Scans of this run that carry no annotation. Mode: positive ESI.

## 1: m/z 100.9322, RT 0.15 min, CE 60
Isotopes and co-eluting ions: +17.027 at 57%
55.019(5) / 55.055(100) / 56.966(5) / 58.066(11) / 59.050(34) / 59.931(23) / 72.938(9) / 83.050(24) / 89.003(18) / 98.008(23)

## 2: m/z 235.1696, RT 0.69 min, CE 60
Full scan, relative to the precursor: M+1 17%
55.935(12) / 57.071(100) / 59.937(8) / 67.936(8) / 72.938(28) / 84.961(9) / 113.964(12) / 179.107(28) / 235.169(100)

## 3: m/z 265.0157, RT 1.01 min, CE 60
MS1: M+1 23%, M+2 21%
105.004(9) / 116.989(7) / 134.999(96) / 144.983(7) / 153.010(57) / 162.994(97) / 164.991(8) / 190.989(53) / 200.973(9) / 218.984(100)

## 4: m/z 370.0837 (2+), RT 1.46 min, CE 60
69.034(40) / 81.034(24) / 85.029(100) / 90.949(23) / 97.029(34) / 132.958(71) / 174.969(39) / 186.970(29) / 198.969(28) / 277.001(46)

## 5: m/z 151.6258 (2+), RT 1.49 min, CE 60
58.066(100) / 59.074(56) / 60.082(8) / 74.061(9) / 84.081(12) / 114.128(8) / 151.626(25)

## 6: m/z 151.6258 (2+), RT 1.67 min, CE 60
56.943(8) / 58.066(100) / 59.074(64) / 60.082(10) / 72.938(12) / 84.081(10) / 90.948(9) / 92.901(19) / 114.128(8) / 151.626(28)

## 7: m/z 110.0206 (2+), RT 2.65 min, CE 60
72.938(18) / 87.005(100) / 88.005(5) / 90.948(10) / 96.010(25) / 97.010(6) / 98.513(5) / 113.964(73) / 115.964(5) / 131.974(34)

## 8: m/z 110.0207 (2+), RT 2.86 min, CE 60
72.938(21) / 87.005(100) / 87.507(5) / 90.948(11) / 96.010(24) / 98.513(6) / 113.964(75) / 131.975(32)

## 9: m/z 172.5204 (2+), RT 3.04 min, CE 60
71.930(89) / 72.938(100) / 89.941(53) / 92.050(39) / 107.951(51) / 113.964(42) / 125.961(50) / 130.967(42) / 148.039(68) / 148.977(100)

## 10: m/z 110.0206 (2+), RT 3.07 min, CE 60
72.938(21) / 87.005(100) / 87.506(5) / 90.948(10) / 96.010(23) / 98.513(7) / 113.964(77) / 131.975(35)

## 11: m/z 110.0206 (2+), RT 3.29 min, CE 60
72.938(19) / 87.005(100) / 87.506(6) / 90.948(9) / 96.010(25) / 98.513(7) / 113.964(77) / 131.974(32)

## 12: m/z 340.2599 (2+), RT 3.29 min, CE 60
69.071(17) / 79.055(11) / 96.081(21) / 113.108(6) / 114.092(100) / 115.095(4) / 209.165(6)

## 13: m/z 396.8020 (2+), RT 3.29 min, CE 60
69.071(18) / 79.055(12) / 96.081(22) / 113.108(7) / 114.092(100) / 115.095(5) / 209.165(7)

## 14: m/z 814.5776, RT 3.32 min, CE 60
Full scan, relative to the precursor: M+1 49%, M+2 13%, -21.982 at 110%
90.504(2) / 90.509(4) / 92.306(8) / 92.526(2) / 138.087(2) / 143.295(2) / 190.703(2) / 223.408(2) / 256.773(2) / 814.577(100)

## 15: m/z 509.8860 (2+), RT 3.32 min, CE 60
79.055(12) / 96.081(27) / 113.108(10) / 114.092(100) / 209.165(14) / 226.191(5) / 228.160(8) / 322.249(4)

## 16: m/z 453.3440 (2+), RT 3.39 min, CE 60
69.071(15) / 79.055(12) / 96.081(24) / 113.108(8) / 114.092(100) / 115.095(4) / 209.165(10) / 226.191(4) / 228.160(5)

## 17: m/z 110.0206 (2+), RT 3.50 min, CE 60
72.938(19) / 77.999(5) / 87.005(100) / 90.948(9) / 96.010(22) / 98.513(10) / 113.964(74) / 131.975(33)

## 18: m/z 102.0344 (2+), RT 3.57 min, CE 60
56.966(100) / 58.066(34) / 60.045(10) / 61.041(23) / 67.511(25) / 74.061(5) / 74.097(5) / 76.516(19) / 79.019(17) / 88.024(18)

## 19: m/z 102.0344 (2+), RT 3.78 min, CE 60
56.966(100) / 58.066(34) / 60.045(13) / 61.041(23) / 67.511(18) / 74.097(6) / 76.516(24) / 79.019(14) / 85.521(5) / 88.024(22)

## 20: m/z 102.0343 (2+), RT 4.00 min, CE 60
56.966(100) / 58.066(40) / 58.505(5) / 60.045(15) / 61.041(27) / 67.511(23) / 74.097(7) / 76.516(18) / 79.019(20) / 88.024(20)

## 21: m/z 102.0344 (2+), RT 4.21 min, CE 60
56.966(100) / 58.066(42) / 60.045(12) / 61.041(20) / 67.511(29) / 74.061(4) / 74.097(6) / 76.516(22) / 79.019(17) / 88.024(20)

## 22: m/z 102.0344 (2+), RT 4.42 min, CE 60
56.966(100) / 58.066(49) / 60.045(13) / 61.041(26) / 61.049(5) / 67.511(26) / 74.097(6) / 76.516(23) / 79.019(15) / 88.024(24)

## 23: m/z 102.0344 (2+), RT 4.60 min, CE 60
56.966(100) / 58.066(47) / 60.045(14) / 61.040(23) / 67.511(18) / 74.061(4) / 74.097(9) / 76.516(26) / 79.019(19) / 88.024(19)

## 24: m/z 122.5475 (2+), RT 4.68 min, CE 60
56.966(100) / 58.505(6) / 67.511(25) / 70.013(7) / 76.516(19) / 79.019(55) / 88.024(53) / 90.527(7) / 99.532(6) / 107.073(9)

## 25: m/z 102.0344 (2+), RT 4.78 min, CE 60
56.966(100) / 58.066(59) / 60.045(21) / 61.041(25) / 67.511(25) / 74.061(6) / 74.097(8) / 76.516(28) / 79.019(14) / 88.024(19)

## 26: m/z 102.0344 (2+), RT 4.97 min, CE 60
56.966(100) / 58.066(56) / 60.045(20) / 61.041(27) / 61.049(6) / 67.511(24) / 76.516(22) / 79.019(18) / 85.521(5) / 88.024(18)

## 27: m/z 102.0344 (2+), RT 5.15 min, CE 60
56.966(100) / 58.066(50) / 60.045(16) / 61.041(24) / 67.511(23) / 74.097(7) / 76.516(23) / 79.019(16) / 88.024(24) / 92.303(4)

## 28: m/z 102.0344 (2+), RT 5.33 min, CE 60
56.966(100) / 58.066(63) / 60.045(24) / 61.040(29) / 61.049(7) / 67.511(27) / 74.097(10) / 76.516(25) / 79.019(23) / 88.024(21)

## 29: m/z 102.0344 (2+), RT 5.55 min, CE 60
56.966(100) / 58.066(68) / 60.045(21) / 61.041(29) / 61.049(6) / 67.511(24) / 74.097(10) / 76.516(18) / 79.019(19) / 88.024(16)

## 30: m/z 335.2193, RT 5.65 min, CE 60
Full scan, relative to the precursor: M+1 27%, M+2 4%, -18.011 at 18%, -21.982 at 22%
55.055(13) / 55.983(13) / 79.055(15) / 91.055(19) / 93.070(17) / 95.086(14) / 122.044(14) / 248.256(16) / 277.050(22) / 335.220(100)

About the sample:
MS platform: Thermo Q Exactive Orbitrap
Run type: pooled QC
Sample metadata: duration: 2 weeks; chromatography: Reversed phase; ACQUITY UPLC HSS T3 (100 x 2.1mm, 1.8um); material: Feces
Dataset: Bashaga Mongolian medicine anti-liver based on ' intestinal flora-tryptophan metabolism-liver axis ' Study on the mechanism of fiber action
